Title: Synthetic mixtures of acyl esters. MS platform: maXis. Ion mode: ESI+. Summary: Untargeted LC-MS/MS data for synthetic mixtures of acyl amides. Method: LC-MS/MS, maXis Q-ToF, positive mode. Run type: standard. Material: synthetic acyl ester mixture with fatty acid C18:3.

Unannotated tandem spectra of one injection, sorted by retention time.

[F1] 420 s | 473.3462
mz = [397.1848, 471.3315, 473.3441]
intensity = [5, 5, 100]

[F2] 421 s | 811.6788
mz = [175.1079, 181.0809, 237.1097, 367.1767, 533.4173, 736.5033, 809.5869, 809.6609, 811.6776]
intensity = [3, 4, 5, 3, 7, 3, 8, 6, 100]

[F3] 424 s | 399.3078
mz = [197.0811, 207.0998, 237.1104, 267.1187, 396.4204, 397.4226, 399.3085]
intensity = [4, 5, 4, 4, 13, 13, 100]

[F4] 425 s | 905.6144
mz = [237.2213, 259.2025, 277.2155, 299.1976, 317.2096, 553.4221, 554.4256, 555.4303, 571.4325, 572.4380, 579.4387, 589.3954, 590.4075, 833.6627, 834.6641, 835.6619, 869.6470, 870.6379, 871.6385, 872.6291, 905.6180]
intensity = [4, 3, 10, 4, 4, 100, 31, 7, 10, 4, 6, 7, 3, 36, 16, 5, 9, 4, 6, 2, 6]

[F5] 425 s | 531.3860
mz = [163.1474, 177.1598, 179.0702, 181.0835, 183.0643, 209.0816, 219.2086, 233.1115, 237.1120, 237.2201, 243.2115, 254.2468, 272.2567, 321.2431, 529.3231, 529.4166, 531.3858]
intensity = [3, 3, 3, 3, 2, 4, 4, 3, 3, 12, 2, 21, 3, 3, 3, 4, 100]

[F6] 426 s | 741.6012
mz = [177.0873, 181.0845, 195.0930, 255.1211, 275.1975, 277.2162, 311.1464, 321.1379, 397.1921, 529.4171, 530.4330, 705.5085, 738.4999, 739.4934, 739.7028, 741.5981]
intensity = [4, 6, 4, 5, 4, 9, 4, 4, 4, 6, 6, 4, 7, 5, 4, 100]

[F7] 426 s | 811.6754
mz = [239.0844, 483.2603, 499.3012, 517.4709, 529.4189, 533.4179, 534.4177, 809.4619, 809.5136, 809.5596, 809.6633, 811.6779]
intensity = [3, 3, 4, 5, 6, 9, 5, 4, 6, 8, 4, 100]

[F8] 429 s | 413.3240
mz = [223.0928, 413.3239]
intensity = [7, 100]

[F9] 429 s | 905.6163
mz = [237.2226, 259.2038, 277.2173, 299.1987, 553.4231, 554.4246, 555.4238, 571.4296, 572.4348, 579.4353, 589.3975, 590.3998, 591.3926, 833.6628, 834.6666, 835.6579, 869.6413, 870.6451, 871.6384, 905.6157]
intensity = [5, 3, 9, 4, 100, 31, 5, 11, 4, 4, 6, 3, 2, 36, 13, 4, 13, 6, 3, 5]

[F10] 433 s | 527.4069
mz = [165.0543, 181.0778, 195.1025, 209.0832, 237.1138, 265.1036, 279.1253, 281.1364, 283.1159, 367.1828, 524.6094, 525.2892, 527.4080]
intensity = [6, 6, 6, 4, 6, 4, 4, 5, 5, 4, 11, 5, 100]

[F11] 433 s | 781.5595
mz = [181.0848, 237.1093, 295.1541, 380.2221, 501.3112, 531.4335, 747.5123, 778.5685, 779.5070, 779.6101, 781.5597]
intensity = [2, 2, 1, 1, 1, 3, 3, 2, 2, 2, 100]

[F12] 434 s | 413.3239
mz = [223.0914, 413.3263]
intensity = [5, 100]
